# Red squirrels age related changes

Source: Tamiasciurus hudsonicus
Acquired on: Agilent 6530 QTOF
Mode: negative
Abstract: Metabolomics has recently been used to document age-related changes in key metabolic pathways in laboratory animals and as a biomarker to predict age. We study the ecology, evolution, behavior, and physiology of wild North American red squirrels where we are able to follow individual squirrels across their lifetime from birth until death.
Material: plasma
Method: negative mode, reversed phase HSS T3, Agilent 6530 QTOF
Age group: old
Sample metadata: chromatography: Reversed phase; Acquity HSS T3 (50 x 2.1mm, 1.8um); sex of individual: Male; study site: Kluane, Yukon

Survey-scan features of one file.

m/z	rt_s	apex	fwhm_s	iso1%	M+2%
158.978	30	2.0e4	3	15	17
160.841	30	1.2e4	3	-	-
162.839	30	1.1e4	3	-	-
226.966	31	1.1e4	3	16	14
362.940	32	1.2e4	3	-	-
452.924	32	1.3e5	3	8	-
384.936	32	1.2e5	3	8	-
588.899	32	1.2e5	3	-	-
520.911	32	1.2e5	3	9	-
248.960	33	1.7e5	4	4	-
316.948	33	1.6e5	4	6	-
180.972	33	5.8e4	4	3	-
604.872	33	1.8e4	3	-	-
536.885	33	1.7e4	3	-	-
112.986	33	3.1e5	4	3	1
102.957	34	6.4e4	2	-	-
238.931	34	5.0e4	3	-	-
306.919	34	4.9e4	3	-	-
374.906	34	2.8e4	3	-	-
442.894	34	2.3e4	3	-	-
104.954	34	2.2e4	2	-	-
510.881	34	1.9e4	3	-	-
240.929	34	1.6e4	3	-	-
170.944	34	1.5e4	3	-	-
286.862	35	3.0e4	2	-	-
288.858	35	2.8e4	2	-	-
356.846	35	1.1e4	2	-	-
94.925	35	3.2e4	2	-	-
278.830	35	3.1e4	2	-	-
218.874	35	1.7e4	2	-	-
220.870	35	1.5e4	2	-	-
346.817	35	1.1e4	2	-	-
268.801	36	2.8e4	2	-	-
270.798	36	1.8e4	2	-	-
266.804	36	1.7e4	2	-	-
150.886	36	1.4e4	2	-	-
152.883	36	1.4e4	2	-	-
210.842	36	1.3e4	2	-	-
145.021	37	6.6e4	3	-	-
268.759	37	4.0e4	3	-	-
118.011	37	3.9e4	2	-	-
325.085	37	2.8e4	3	-	-
270.756	37	2.5e4	3	-	-
61.956	38	9.0e4	3	-	-
242.009	38	7.2e4	4	-	-
266.761	38	2.5e4	3	-	-
150.846	38	2.4e4	4	-	-
152.842	38	2.3e4	4	-	-
260.937	38	2.1e4	4	-	-
195.008	38	2.0e4	4	-	-
210.799	38	1.9e4	4	-	-
326.718	38	1.5e4	3	-	-
258.940	38	1.5e4	3	-	-
208.803	38	1.4e4	4	-	-
328.715	38	1.3e4	3	-	-
444.638	38	1.1e4	3	-	-
214.991	39	3.0e6	4	7	34
218.995	39	1.9e4	4	-	-
174.046	39	1.8e4	3	-	-
134.990	40	2.5e5	3	-	-
105.020	41	9.8e4	3	4	-
285.082	41	4.5e4	3	-	-
144.030	41	2.4e4	3	-	-
162.978	41	2.2e4	5	4	-
146.079	42	1.1e4	4	-	-
92.929	42	2.9e4	5	-	-
145.014	43	9.3e4	4	-	-
61.990	43	2.1e4	5	-	-
268.801	43	1.8e4	5	-	-
94.926	43	1.7e4	5	-	-
150.886	43	1.7e4	5	-	-
152.883	43	1.7e4	5	-	-
101.025	43	1.6e4	4	-	-
242.052	43	1.3e4	5	-	-
210.842	43	1.1e4	5	-	-
266.804	43	1.1e4	5	-	-
202.973	43	1.1e4	3	-	-
270.798	43	1.1e4	5	-	-
197.808	43	4.4e4	6	3	48
195.811	43	3.9e4	6	3	-
279.039	44	4.2e4	11	12	-
191.020	45	1.8e5	4	7	-
248.979	45	2.2e4	4	-	-
270.960	45	1.4e4	4	-	-
119.035	45	1.2e4	11	-	-
147.029	47	1.4e4	5	-	-
146.983	51	4.7e4	5	3	32
201.038	51	8.6e4	5	7	-
269.087	51	5.4e4	5	10	3
208.974	51	2.7e4	9	5	6
173.009	51	2.3e4	6	9	-
126.998	51	1.3e4	5	-	-
89.025	52	6.8e5	4	3	1
125.001	52	3.5e4	5	-	-
187.042	52	3.5e4	4	-	-
179.056	52	5.0e4	5	8	3
308.098	53	2.9e4	4	14	-
128.036	54	5.0e5	4	6	1
257.078	54	2.8e4	3	13	-
240.049	54	2.7e4	5	12	5
185.994	54	2.6e4	4	-	-
164.012	54	1.9e4	4	-	-
372.105	54	1.5e4	5	20	-
218.066	54	1.1e4	4	-	-
247.985	54	2.0e4	4	10	6
145.015	55	2.7e4	6	-	-
137.035	56	1.9e4	10	8	-
243.062	56	1.4e4	5	13	8
281.042	57	1.5e4	4	-	-
89.025	59	5.6e5	4	3	1
187.042	59	2.3e4	4	-	-
189.040	60	4.6e4	4	8	-
225.062	60	1.6e4	12	11	-
229.083	60	1.1e4	5	11	-
136.991	60	1.7e4	4	-	-
115.004	60	1.4e4	3	7	-
167.021	61	6.5e4	6	8	2
147.027	61	1.1e4	5	-	-
191.020	63	1.4e5	5	7	2
135.031	66	9.6e4	11	7	-
171.008	66	1.6e4	6	8	-
117.019	69	2.7e4	5	5	-
197.807	70	1.0e4	11	-	-
128.035	73	1.5e5	5	6	-
247.984	73	1.4e4	6	-	-
151.026	78	1.3e5	7	6	1
180.066	80	1.1e5	5	10	1
383.121	80	1.3e4	4	21	-
279.039	81	1.5e5	7	11	33
117.019	81	3.9e4	5	5	-
424.135	81	2.2e4	4	22	4
248.053	81	1.1e4	6	14	-
209.012	82	3.5e4	6	8	6
243.062	83	3.0e4	6	11	-
289.067	83	2.1e4	6	13	-
189.040	84	2.1e4	5	-	-
347.109	84	1.3e4	3	16	-
229.069	86	1.4e4	12	13	-
161.044	88	2.4e4	9	8	-
162.839	90	1.3e4	27	-	-
160.841	91	1.6e4	25	-	-
215.034	92	3.3e4	11	-	-
217.030	92	1.1e4	11	-	-
103.040	92	3.0e4	5	6	-
171.027	92	1.4e4	13	-	-
117.019	93	1.1e4	5	-	-
198.074	96	1.5e4	7	-	-
130.087	97	1.1e5	10	6	1
263.044	97	1.8e4	12	13	35
103.040	101	1.9e4	7	8	-
129.060	103	5.9e4	10	-	-
371.121	110	1.8e4	5	20	5
325.032	112	1.3e4	18	15	34
267.074	112	4.9e5	7	12	2
535.155	112	1.4e5	4	24	5
557.136	112	3.0e4	5	24	7
365.041	112	2.1e4	9	16	9
96.960	112	1.6e4	16	-	-
282.085	112	1.3e4	7	-	-
303.050	113	8.7e4	8	13	31
335.061	113	2.3e4	12	15	3
428.125	113	1.2e4	6	21	10
160.043	115	4.0e4	7	-	-
167.047	138	2.8e4	11	7	-
115.040	140	9.0e4	13	6	-
215.033	151	1.5e4	8	11	32
351.132	154	2.1e4	7	22	4
222.030	154	1.1e4	9	13	35
164.072	154	3.7e5	8	10	1
188.986	154	2.0e5	6	7	5
232.059	154	3.1e4	9	-	-
683.267	154	2.0e4	6	43	10
564.193	154	1.3e4	7	34	-
117.056	156	1.2e4	9	9	-
136.991	174	3.6e4	4	5	5
612.312	184	1.4e4	4	25	7
117.056	185	1.8e4	14	-	-
218.103	203	6.7e4	10	11	2
117.056	217	7.2e4	9	6	-
253.119	217	1.1e4	4	-	-
203.083	221	4.8e5	6	12	27
407.173	221	1.4e5	5	25	62
145.051	221	6.2e4	9	7	2
429.155	221	3.9e4	6	26	60
239.059	221	3.4e4	6	15	65
411.163	221	1.6e4	5	24	5
261.041	221	1.7e4	8	14	60
271.070	222	1.9e4	10	-	-
181.050	235	2.7e4	5	10	-
254.081	237	3.7e4	5	15	34
218.105	237	2.7e4	4	15	-
285.061	246	2.8e4	6	13	3
129.056	268	2.8e5	8	7	1
197.043	269	1.3e4	10	9	-
242.997	281	1.2e4	17	-	-
138.056	287	1.3e4	6	10	-
197.043	292	1.5e4	11	8	-
129.056	293	3.6e5	8	7	1
178.051	295	1.2e5	7	11	1
137.037	328	3.1e4	5	7	-
205.024	328	1.7e4	6	9	-
131.071	339	2.2e4	5	7	-
212.979	345	5.6e4	7	5	-
168.989	345	3.9e4	7	4	-
192.066	346	1.3e4	6	13	-
131.071	379	1.3e4	7	-	-
361.130	390	1.9e4	5	22	-
131.071	393	1.9e4	6	-	-
165.055	400	2.0e4	5	11	-
345.134	404	3.4e4	5	21	-
199.007	430	1.1e4	8	12	6
112.986	431	1.5e4	293	-	-
165.055	433	1.2e4	6	8	-
345.135	453	8.1e4	5	20	3
206.082	472	1.5e4	5	-	-
515.753	483	2.1e4	4	56	-
245.093	486	1.5e4	5	16	5
137.024	505	4.8e4	9	8	-
173.082	507	4.6e4	5	10	-
608.785	513	4.6e4	4	68	-
505.976	519	1.5e4	7	24	96
693.507	519	1.2e4	5	-	-
691.277	520	2.0e6	4	44	12
345.135	520	1.5e6	6	21	3
713.259	520	2.0e5	5	40	11
691.504	520	1.5e5	3	-	-
381.111	520	1.3e5	7	21	33
816.141	520	1.2e4	7	47	76
413.122	522	3.9e4	9	23	4
403.093	523	1.1e4	6	-	-
347.151	544	2.2e5	5	19	3
695.308	544	3.3e4	4	42	11
415.138	544	1.8e4	5	25	5
383.128	545	3.0e4	5	21	35
793.861	581	3.3e4	4	88	-
743.337	584	2.1e5	4	79	-
754.327	584	3.2e4	5	82	-
145.087	619	1.3e4	6	-	-
628.801	623	1.4e4	4	73	-
187.098	657	3.2e5	5	10	2
209.079	657	2.5e4	6	11	-
665.285	682	3.7e4	5	73	-
173.118	695	1.1e4	5	11	-
243.124	695	1.3e4	5	16	-
840.296	702	3.2e4	13	82	-
829.307	702	2.5e5	12	84	-
159.102	716	1.9e4	5	9	-
359.125	722	3.0e4	5	22	4
157.087	736	1.7e4	9	10	2
201.113	790	1.4e4	5	11	-
159.102	797	2.9e4	6	9	2
411.239	814	1.8e4	5	24	10
401.210	814	1.2e4	6	24	37
395.163	815	1.3e4	5	23	32
188.111	827	1.1e4	19	-	-
236.078	827	4.8e4	19	13	10
407.209	842	2.4e5	5	23	6
397.180	842	1.1e5	6	21	34
252.073	863	3.7e4	23	-	-
514.285	869	1.2e4	7	35	13
221.082	888	2.3e4	5	14	2
215.129	905	1.4e4	5	12	-
510.253	928	2.4e4	7	32	-
391.212	936	1.1e4	5	25	-
313.120	936	1.0e4	5	19	-
514.285	945	1.2e4	7	30	11
313.119	948	1.4e4	5	17	4
253.144	955	1.1e4	5	18	5
242.176	960	1.7e4	5	13	-
530.280	960	1.4e4	8	32	13
307.061	960	1.6e4	24	-	-
185.118	963	4.4e4	5	11	2
513.271	967	1.1e4	12	-	-
514.283	971	1.3e4	9	31	10
497.276	972	1.1e4	5	25	7
187.134	992	1.4e4	5	11	-
329.233	1017	3.5e4	5	22	-
343.177	1020	1.9e4	5	20	-
263.129	1027	1.2e4	5	16	-
185.118	1027	1.2e4	8	13	-
333.207	1030	2.5e4	5	22	5
301.202	1034	1.1e4	5	18	-
512.269	1036	3.6e4	9	32	22
329.233	1044	1.4e4	9	-	-
187.134	1049	7.4e4	5	12	1
194.082	1052	5.5e4	6	12	2
293.176	1054	2.5e4	5	21	3
287.223	1058	1.9e4	5	18	3
541.337	1082	1.2e4	5	34	-
498.289	1098	1.6e4	8	30	10
213.149	1099	1.3e4	5	16	-
335.223	1101	1.3e4	5	23	-
660.169	1107	4.4e4	7	43	10
160.842	1110	1.4e4	12	-	-
518.290	1111	1.1e4	10	-	-
514.286	1111	3.2e6	10	31	11
197.808	1111	2.2e4	8	-	-
162.839	1111	1.4e4	12	-	-
199.805	1111	1.1e4	8	-	-
195.811	1112	1.9e4	8	3	-
257.819	1112	1.0e4	13	-	-
255.822	1113	1.2e4	12	-	-
583.276	1114	1.4e4	15	-	-
582.273	1116	4.3e4	16	-	-
673.307	1126	2.1e4	9	34	11
541.338	1145	2.6e4	5	37	7
471.242	1163	1.2e4	19	33	12
416.302	1165	1.5e4	5	27	6
315.196	1168	1.4e4	5	21	4
335.223	1175	1.7e4	5	26	-
215.165	1177	1.7e4	5	19	-
347.208	1181	1.4e4	5	19	9
525.344	1181	1.1e5	4	32	7
515.315	1181	3.1e4	5	32	34
411.202	1188	1.7e4	5	24	5
239.165	1192	1.7e4	5	17	-
525.345	1202	6.6e5	5	33	7
515.316	1202	1.4e5	5	32	38
995.660	1202	4.5e4	4	60	53
495.260	1204	1.1e4	5	50	15
498.291	1211	3.6e5	11	29	9
566.277	1211	1.7e4	11	32	12
309.207	1214	1.3e4	5	-	-
311.222	1215	3.3e4	5	18	-
611.381	1221	3.5e4	5	36	9
497.276	1221	1.7e4	5	-	-
313.238	1224	1.1e4	11	-	-
385.223	1225	5.5e4	4	20	5
809.433	1231	6.9e4	5	45	14
397.223	1232	7.2e4	5	24	4
279.197	1232	3.7e4	4	18	3
667.407	1236	6.4e4	5	38	10
498.290	1237	9.9e4	12	28	10
335.222	1241	1.7e4	5	24	6
315.254	1253	2.3e4	4	19	-
389.218	1253	5.0e4	7	21	5
361.223	1254	8.8e4	4	19	3
445.296	1258	3.7e4	4	32	7
241.181	1261	1.6e4	4	17	-
313.181	1261	1.1e4	4	23	-
112.986	1262	1.8e4	152	5	-
313.236	1262	1.3e4	6	21	-
537.380	1264	2.9e4	4	34	7
527.351	1264	1.6e4	4	34	43
130.944	1265	1.5e4	94	-	-
100.934	1265	1.1e4	97	-	-
361.224	1265	3.3e4	5	21	5
473.276	1266	1.3e4	4	27	9
265.148	1267	1.9e4	4	14	-
309.207	1274	4.4e4	4	19	3
593.369	1277	1.0e4	5	37	-
285.207	1278	5.5e4	4	16	3
315.254	1278	4.6e4	3	20	-
333.207	1278	1.1e4	4	25	-
265.148	1283	3.8e4	18	16	-
507.370	1285	3.5e4	4	32	8
485.259	1286	2.5e4	15	31	-
593.370	1287	1.2e4	4	38	-
295.228	1288	9.0e4	4	20	4
271.227	1292	3.5e4	4	19	3
299.222	1293	1.2e4	4	21	5
375.239	1293	2.3e4	4	-	-
753.407	1294	5.6e4	6	43	12
376.201	1294	4.8e4	7	42	-
315.197	1294	2.9e4	4	21	-
243.196	1295	1.2e4	4	17	-
295.228	1296	2.2e5	3	18	3
331.205	1296	2.0e4	3	20	34
363.215	1296	1.4e4	4	23	-
293.212	1296	1.9e4	6	22	-
293.211	1297	1.9e4	8	21	-
511.291	1297	2.0e4	3	-	-
555.425	1298	1.2e4	4	37	8
512.300	1299	8.5e4	4	26	6
502.271	1299	1.3e4	4	28	39
525.343	1300	1.0e4	4	35	-
271.228	1301	1.2e4	4	17	-
311.223	1303	7.4e5	3	19	3
562.316	1303	6.8e4	4	28	6
333.205	1303	5.8e4	4	18	-
828.540	1303	2.3e4	3	49	15
552.287	1303	1.4e4	4	29	36
538.315	1304	2.3e4	5	31	9
474.263	1305	2.1e4	3	27	6
297.153	1305	2.0e4	23	-	-
295.228	1307	5.0e4	4	19	-
391.285	1308	3.6e4	4	27	-
319.229	1310	2.3e5	3	22	3
378.243	1310	5.3e4	4	24	5
355.204	1310	2.6e4	3	23	34
482.294	1310	2.0e4	13	36	13
116.928	1310	1.3e4	52	-	-
337.239	1310	3.7e4	3	21	4
586.316	1310	2.0e4	3	31	10
387.216	1310	1.8e4	3	24	8
557.440	1310	1.5e4	3	35	10
199.170	1311	5.0e4	3	13	-
836.545	1311	1.1e4	3	54	24
267.158	1311	1.1e4	3	-	-
489.360	1312	1.5e5	3	32	7
